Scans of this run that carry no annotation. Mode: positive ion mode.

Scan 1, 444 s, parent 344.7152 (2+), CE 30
- over 50%: 72.0817 89.0604
- 15 to 50%: 129.1022 133.0863 201.1245 230.1510
- up to 15%: 55.0551 71.3879 84.0812 86.0969 88.0762 102.0561 147.9351 169.0848 177.1131 212.1382 229.1180 242.8788 256.1003 260.1993 283.1729 327.1988 361.2490 384.9738 460.3151 571.3409 589.3588 668.0983

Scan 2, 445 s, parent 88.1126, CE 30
- over 50%: 70.0662
- up to 15%: 56.0506 68.0503 69.0706 72.0451 72.9987

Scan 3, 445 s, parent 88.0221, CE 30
- over 50%: 70.0661
- up to 15%: 56.0506 68.0503 69.0706 72.9987

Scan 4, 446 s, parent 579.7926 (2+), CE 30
- over 50%: 120.0808 233.1640
- 15 to 50%: 86.0970 129.1023 237.1345 245.0763 671.2540 898.4116
- up to 15%: 80.5786 84.7195 102.0552 110.0719 128.6029 134.0454 173.0573 190.4484 209.1402 211.2676 220.9551 328.0537 365.2280 444.1642 464.3032 635.0936 770.3282 977.4395

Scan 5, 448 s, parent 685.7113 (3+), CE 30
- over 50%: 911.9978 912.4945
- 15 to 50%: 199.1807 455.1877 570.8486 571.3538 571.8203 797.4675 797.9601 903.4898 903.9794 912.9916 913.4886
- up to 15%: 230.0782 648.9163 733.4243 733.9332 741.9373 742.4359 783.4510 783.9713 790.8870 798.4507 799.4146 854.4764 854.9741 855.4485 875.9818

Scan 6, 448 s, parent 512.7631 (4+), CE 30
- over 50%: 488.2902 518.2792 625.3403 783.4095
- 15 to 50%: 155.0454 156.0760 173.8024 174.8875 182.8795 216.0299 288.2059 403.2446 425.2659 554.2977 624.3034 646.3527 696.3833 784.4088 954.5189 1446.2362 1853.7101

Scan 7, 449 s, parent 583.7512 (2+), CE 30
- over 50%: 86.0969 136.0756
- 15 to 50%: 87.0558 159.0776 165.0545 182.0815 186.0877 187.0715 229.1180 296.1245 551.9167
- up to 15%: 84.0454 110.9622 141.0659 184.9827 200.6418 201.1225 216.0661 261.0893 262.0724 279.1001 300.1524 355.0077 358.1369 508.3634 546.1334 656.3803 890.2186

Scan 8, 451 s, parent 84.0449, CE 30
- over 50%: 84.0454
- 15 to 50%: 56.0506
- up to 15%: 53.0031 55.0552 56.9659

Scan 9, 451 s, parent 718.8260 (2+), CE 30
- over 50%: 245.0762 944.4547
- 15 to 50%: 102.0552 150.0586 215.1024 217.0819 261.0902 686.3690 815.4189 916.4669 945.4487 1015.5482 1043.5040 1044.5280 1158.5419 1159.5287
- up to 15%: 104.0534 167.0821 213.0879 288.1177 408.2051 463.7249 472.7284 571.3538 687.3735 798.4081 1016.5123 1123.6465

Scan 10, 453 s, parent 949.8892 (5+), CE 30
- over 50%: 1444.7228 1445.7115
- 15 to 50%: 355.1588 403.2276 722.8721 723.3709 789.3858 819.4390 819.6797 826.4241 826.6872 916.3692 977.5201 1003.5108 1025.5140 1031.5193 1042.5042 1094.3296 1094.5699 1101.5720 1101.9154 1170.6123 1281.6395 1298.6475 1369.7054 1446.7515 1465.7834 1466.2606

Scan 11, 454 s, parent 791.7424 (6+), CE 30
- over 50%: 722.8721 723.3698
- 15 to 50%: 355.1644 403.2284 544.2131 649.8388 685.3561 714.3606 723.8685 769.4001 769.6317 773.9052 774.1517 787.3229 789.3864 819.4379 826.4229 827.9296 828.4295 902.4535 907.4660 907.7986 916.3663 1003.5056 1042.5055 1170.6119 1239.6195 1444.7194

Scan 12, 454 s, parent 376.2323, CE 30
- over 50%: 169.0869 243.0872
- 15 to 50%: 88.0762 160.0333 235.2958

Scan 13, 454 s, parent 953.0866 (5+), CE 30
- over 50%: 1444.7268 1445.7130
- 15 to 50%: 403.2290 722.8733 789.3701 802.1653 823.1914 823.4379 823.6844 826.4266 830.1798 830.4294 830.6792 941.4799 950.0868 950.2812 998.8554 1030.8632 1037.2020 1042.5132 1098.3252 1098.5669 1099.0851 1106.8892 1170.6276 1171.6052 1369.6992 1446.7546

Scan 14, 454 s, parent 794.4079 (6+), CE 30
- over 50%: 722.8710 723.3738
- 15 to 50%: 355.1599 640.8397 643.3086 656.3640 685.3608 714.3625 717.3599 723.8731 777.9065 778.1535 785.4096 789.3912 810.4169 823.4380 827.9385 828.4358 885.4510 891.4791 906.7956 913.4622 932.3680 1003.5126 1031.1774 1031.5228 1042.5133 1445.7665

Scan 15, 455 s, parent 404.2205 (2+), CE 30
- over 50%: 70.0661 84.0453 86.0969 237.1342 318.1939 336.2045
- 15 to 50%: 69.6117 101.0719 110.0715 132.1014 197.1305 209.1398 242.1480 243.1339 337.2069
- up to 15%: 57.0709 71.0692 97.0291 141.6269 213.0879 217.1333 319.1978 323.1336 335.0968 352.9549 391.2023 548.2823 575.3121

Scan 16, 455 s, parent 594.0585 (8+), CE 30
- over 50%: 585.2508 656.3610
- 15 to 50%: 344.1302 355.1599 368.1916 403.2291 424.2197 442.2348 456.2117 497.2324 525.2648 532.2762 586.2496 628.3618 635.5337 638.3542 640.8396 713.8738 714.3625 716.3041 722.8748 785.4095 869.4528 901.7920 907.4693 916.3756 950.4759 1240.1199

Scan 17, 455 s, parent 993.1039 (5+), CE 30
- over 50%: 830.9061 831.4031 936.4816 990.1144 1005.4410 1031.5220 1101.5704 1148.3374 1148.5958 1148.8544 1660.8297 1661.7888
- 15 to 50%: 355.1595 619.3008 876.4182 977.5204 989.8834 1025.5150 1101.2242 1101.9192 1118.5560 1149.1129 1351.7065 1352.1815 1360.7189 1361.1820 1465.7604 1662.8007

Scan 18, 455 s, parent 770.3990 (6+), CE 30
- over 50%: 658.8431 1316.6809 1317.6783 3892.4072
- 15 to 50%: 335.1781 659.3406 774.3996 847.5538 895.0240 901.4839 977.8450 1117.3496 1517.6880 1955.3567 3044.3162

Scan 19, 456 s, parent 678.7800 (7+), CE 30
- over 50%: 585.2487 722.8734 723.3700
- 15 to 50%: 344.1302 355.1589 403.2282 442.2354 543.2768 643.2990 649.8413 650.3450 656.3594 660.3372 685.3614 705.3756 714.3597 716.2993 723.8687 769.4037 769.6342 769.9020 773.9102 785.3984 787.3219 789.3685 916.3723 917.3760 1042.5131

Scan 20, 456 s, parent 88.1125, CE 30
- over 50%: 70.0662
- up to 15%: 56.0506 68.0503 69.0707 71.0692 72.0451 72.9987

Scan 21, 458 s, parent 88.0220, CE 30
- over 50%: 70.0662
- up to 15%: 56.0505 68.0503 69.0707 72.9987

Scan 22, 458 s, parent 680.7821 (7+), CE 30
- over 50%: 585.2498 729.8737 730.3804
- 15 to 50%: 355.1587 417.2453 442.2333 543.2757 546.2896 635.3348 638.3493 649.8379 656.3631 685.3578 685.8544 716.2808 720.8714 721.3580 721.8544 730.8809 769.8951 774.1515 785.4063 787.3159 901.8171 907.4687 916.3628 1042.5094 1170.6227

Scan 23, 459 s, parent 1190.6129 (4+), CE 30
- over 50%: 1458.7307 1459.7330 1463.7628 1465.7828
- 15 to 50%: 355.1591 417.2453 585.2499 1031.8706 1042.5103 1101.5723 1101.9182 1170.6132 1298.6520 1351.7109 1360.7130 1361.7084 1369.7061 1370.7095 1433.7443 1457.7792 1460.7455 1463.4442 1464.0815 1464.4535 1465.2598 1466.2628 1668.8890 1669.9016

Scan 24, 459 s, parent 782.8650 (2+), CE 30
- over 50%: 136.0764 585.3067 813.4192 985.4537 1170.5403 1241.6079
- 15 to 50%: 182.0804 186.0881 214.1184 216.0660 237.0854 262.0721 279.0993 288.0852 296.1234 586.3068 698.3912 699.3909 814.4100 870.4297 986.4612 1042.4788 1142.5490 1143.5444 1171.5256 1242.6030 1269.5878 1384.6377

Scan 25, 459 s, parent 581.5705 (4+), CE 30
- over 50%: 366.2097 460.2213 470.2523 479.2683 609.8246 731.4081 732.4268 759.4088 760.4274 806.4709
- 15 to 50%: 171.1131 181.0957 199.1087 230.1510 233.1505 262.1206 345.1802 414.7438 465.2629 543.7925 559.2946 574.3185 610.3249 646.3527 688.3830 774.4406 875.4902 1006.5651

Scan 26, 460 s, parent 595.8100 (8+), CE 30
- over 50%: 585.2517
- 15 to 50%: 337.1480 344.1302 355.1599 417.2463 442.2348 456.2117 525.2648 543.2756 544.2136 546.2906 586.2497 628.3768 638.3543 648.3364 656.3640 681.1093 709.3906 716.2859 721.3674 721.8823 729.8765 730.3817 785.4096 787.3337 869.4771 1023.5567 1239.6229

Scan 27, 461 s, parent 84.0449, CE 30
- over 50%: 84.0454
- 15 to 50%: 56.0506
- up to 15%: 55.0552 56.9659 71.9530

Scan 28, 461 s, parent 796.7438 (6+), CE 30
- over 50%: 729.8739 730.3818
- 15 to 50%: 355.1599 417.2463 442.2260 649.8264 656.3641 657.3380 730.8875 749.3915 754.9086 772.4208 777.8859 785.3887 786.3708 802.1655 830.4296 830.6793 834.9419 892.4645 904.7272 913.4622 932.3681 1107.5664 1170.6172 1298.6963 1458.7313 4563.5176

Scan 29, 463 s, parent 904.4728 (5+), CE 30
- over 50%: 679.8603 1032.5277 1041.5554 1041.8105 1042.0658 1358.7168 1359.7129
- 15 to 50%: 530.1954 680.3669 689.3572 802.4435 844.4496 886.3663 901.2780 901.4833 1033.5349 1037.0431 1037.5339 1041.3005 1042.2892 1042.5446 1087.5641 1150.6271 1150.9629 1174.3098 1174.6151 1202.6327 1360.7582

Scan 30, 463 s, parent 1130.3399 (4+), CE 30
- over 50%: 1358.7155 1359.7117 1388.4060 1388.7495 1389.0933
- 15 to 50%: 679.8770 1266.1636 1266.6710 1317.7224 1360.7594 1382.7317 1383.0731 1387.2820 1388.0626 1389.3879 1389.7318 1403.2444 1403.7399
- up to 15%: 1032.5303 1130.3553 1202.6323 1274.0170 1274.3621 1318.0400 1318.3578 1330.7094 1382.3904 1383.4147

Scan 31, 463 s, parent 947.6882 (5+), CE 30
- over 50%: 1095.5659 1095.8068 1096.0820 1096.3230 1574.8241
- 15 to 50%: 519.2854 776.3826 787.8958 788.3990 886.3634 905.4432 906.4281 944.4987 944.6915 947.7004 952.0004 952.5015 1018.5082 1091.3136 1091.5530 1095.3252 1096.5641 1119.5779 1222.6584 1246.3531 1246.6871 1248.6061 1575.8293

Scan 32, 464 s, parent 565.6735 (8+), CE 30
- over 50%: 569.2586 679.8607 680.3646 689.3566 903.4866 1032.5262
- 15 to 50%: 327.2038 530.1932 560.3221 570.2660 580.8179 671.3632 680.8710 690.3697 773.3118 802.4434 844.4509 904.4925 1033.5293 1160.6093 1358.7120 1359.7056
- up to 15%: 581.3250 631.3413 644.2647 670.8569 803.4357 1014.5142

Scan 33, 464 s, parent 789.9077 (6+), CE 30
- over 50%: 787.9165 788.3994 886.3682
- 15 to 50%: 519.2850 530.1938 569.2570 648.3317 688.8564 773.3112 776.3822 779.4062 887.3618 905.4437 906.4238 917.2430 917.5065 935.0184 935.2625 935.5067 952.0021 952.5021 1018.5089 1119.5791 1120.5717 1248.6063 1249.6110 1574.8243 1575.8295

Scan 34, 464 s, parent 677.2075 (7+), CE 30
- over 50%: 569.2570 787.8956 788.3994 886.3682 905.4443
- 15 to 50%: 327.2033 519.2854 530.1938 624.8036 648.3319 688.8618 689.3531 739.3991 757.3051 773.3115 776.4012 779.4064 788.9018 844.4484 887.3633 906.4253 1018.5090 1119.5787 1120.5734 1248.6088 1249.6102 1574.8254 1575.8336

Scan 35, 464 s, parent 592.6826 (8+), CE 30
- over 50%: 569.2584 787.8967 788.4005 905.4456
- 15 to 50%: 391.1940 519.2866 525.6064 527.2666 530.1938 570.2650 624.8040 648.3324 688.8576 689.3559 706.4058 739.3772 739.8864 773.3127 776.3820 778.8913 779.4049 788.9022 906.4261 1018.5103 1119.5806 1120.5740 1248.6090 1249.6085

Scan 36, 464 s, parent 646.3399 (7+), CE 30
- over 50%: 560.3218 569.2581 679.8606 680.3652 689.3563 802.4412 886.3671 903.4861 1032.5244 1358.7148
- 15 to 50%: 327.2041 530.1937 570.2627 580.8199 631.3428 644.2687 670.8728 671.3638 680.8687 690.3688 757.3040 773.3140 844.4689 887.3560 904.4924 1033.5316 1160.6213 1359.7131

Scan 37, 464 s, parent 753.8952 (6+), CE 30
- over 50%: 679.8610 680.3665 689.3572 886.3690 903.4872 1032.5272 1358.7167
- 15 to 50%: 327.2040 530.1935 560.3232 569.2574 580.8192 680.8714 757.3137 773.3123 802.4455 844.4477 863.2349 863.4720 880.9960 881.2450 881.4852 887.3615 904.4899 1033.5336 1160.6132 1359.7139 1360.7555

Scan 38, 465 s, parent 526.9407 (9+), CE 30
- over 50%: 456.2079 519.2852 569.2578 776.3833 787.9004 788.3980 788.9037 905.4445 1119.5723 1248.5868
- 15 to 50%: 391.1947 530.1974 560.2867 624.8214 648.3364 688.8553 689.3602 739.3748 739.8904 759.3743 773.3174 777.3923 779.4108 844.4498 906.4330 1018.5129 1120.5801 1249.6178

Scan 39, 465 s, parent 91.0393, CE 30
- over 50%: 72.0817
- 15 to 50%: 59.0309 70.0578
- up to 15%: 58.0344 64.9281 67.0728 73.0461 77.0415

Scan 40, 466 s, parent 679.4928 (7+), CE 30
- over 50%: 787.8961 788.4020
- 15 to 50%: 419.6820 519.2856 525.6075 569.2552 648.3364 660.2729 688.8627 689.3602 730.5877 739.3753 773.3174 776.3847 778.8952 788.9114 789.3071 902.3547 905.4219 906.4331 917.5080 1018.5129 1119.5455 1120.5801 1248.6057 1249.6178
- up to 15%: 624.8065 670.3804

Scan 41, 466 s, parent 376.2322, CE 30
- over 50%: 70.0662 88.0762 89.1027 98.9845 106.9577 155.0711 157.0981 164.9841 169.0848 183.1002

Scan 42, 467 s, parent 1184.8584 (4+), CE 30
- over 50%: 1184.8743 1460.4200 1460.7377 1461.1084 1461.4263 1574.8201 1575.8265
- 15 to 50%: 519.2857 787.9160 1180.6305 1248.6057 1310.6707 1346.0710 1346.3990 1346.7271 1374.7191 1389.7296 1390.0736 1390.4177 1403.2404 1403.7397 1454.4042 1454.7726 1455.0884 1455.4043 1460.1024 1461.7443 1576.8364

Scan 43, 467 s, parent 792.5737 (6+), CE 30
- over 50%: 787.8981 788.4011 902.3505
- 15 to 50%: 519.2831 569.2610 688.8627 773.3174 776.4022 779.4108 788.9028 903.3608 905.4480 906.4330 916.7967 917.5080 918.0090 934.9927 935.2640 952.5079 959.5168 1018.5129 1119.5753 1248.6044 1249.6178 1574.8250 1575.7737
- up to 15%: 525.6075 935.5082

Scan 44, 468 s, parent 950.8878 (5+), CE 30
- over 50%: 787.8990 905.4501 947.7025 950.8927 1099.3269 1099.5690 1099.8110 1100.0879 1574.8308
- 15 to 50%: 519.2881 776.3874 788.4018 906.4478 938.2822 938.5004 938.6913 938.9095 947.4812 948.0651 952.4913 1018.5135 1083.8323 1084.0692 1100.3302 1119.5833 1246.3560 1248.6056 1575.8329

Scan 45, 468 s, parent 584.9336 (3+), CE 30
- over 50%: 166.0874 188.0754 233.0969 261.0883
- 15 to 50%: 121.0845 136.0623 170.0629 175.0873 183.1142 200.0715 201.1224 221.0922 227.0661 246.0764 263.1015 280.1289 376.1171 557.7672 558.2673 567.7698 649.3085 728.8492 985.4882 1098.4983 1100.5039 1114.5214 1117.4916 1243.5653

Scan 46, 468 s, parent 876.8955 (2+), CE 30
- over 50%: 188.0728 233.0960 261.0894 263.1015 376.1161 1002.4586 1117.5002
- 15 to 50%: 166.0870 244.0931 246.0764 280.1289 373.1393 550.2479 559.2570 679.3092 687.8010 714.8339 723.3380 723.8549 760.3480 891.4036 1099.5005 1114.5214 1115.5101 1118.4844 1346.6372 1375.5925 1445.6626

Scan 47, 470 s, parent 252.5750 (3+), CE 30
- over 50%: 58.0660 98.9846
- 15 to 50%: 70.1642 140.1441 197.1173 308.7934 365.3150 477.4426
- up to 15%: 57.0709 66.9267 69.8913 85.8648 97.7345 103.2477 113.0602 134.2856 141.1470 147.0804 159.8530 165.0907 235.1316 272.2460 308.3663 309.2929 320.6088 366.3161

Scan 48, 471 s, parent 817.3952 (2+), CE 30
- over 50%: 216.0992 263.0884 1272.6355
- 15 to 50%: 129.1023 148.0598 185.0567 215.1023 217.0817 245.0763 259.0922 374.1188 686.3832 944.4739 945.4657 1014.5413 1015.5507 1057.5516 1143.5920 1244.6475 1245.6476 1273.6311 1274.6658 1343.6893
- up to 15%: 770.4904 1144.5830 1158.5557 1159.5662 1305.6044

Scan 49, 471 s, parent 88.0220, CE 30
- over 50%: 70.0662
- up to 15%: 56.0506 68.0503 69.0707 72.9987

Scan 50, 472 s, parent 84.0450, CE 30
- over 50%: 84.0454
- 15 to 50%: 56.0506
- up to 15%: 55.0551 56.9659 71.9530

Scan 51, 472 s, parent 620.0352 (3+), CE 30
- over 50%: 742.9512 750.9474 751.4546 755.9479
- 15 to 50%: 132.1022 171.1136 199.1088 226.1188 233.1503 330.2048 656.9195 657.4158 705.4271 705.9249 714.4274 714.9368 728.9413 741.9469 742.4510 743.4503 751.9620 756.4415 764.9595 765.4595 850.0129 850.5090 854.9969 855.4959

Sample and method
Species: Homo sapiens
Acquired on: Agilent 6545 QTOF
Preparation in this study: Cells washed with PBS, extracted with ice-cold 80% methanol by freeze-thaw cycles, lyophilized; reversed-phase C18 LC with Agilent 6545 QTOF, m/z 100-1200, DDA MS/MS.
Run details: strain: MDA-MB-231; extract: 80% methanol; material: breast cancer cells; genotype: KDM2B knockdown (shKDM2B); chromatography: Reversed phase; Agilent InfityLab Poroshell 120 SB-C18 (100 x 2.1mm, 2.7um)
Study: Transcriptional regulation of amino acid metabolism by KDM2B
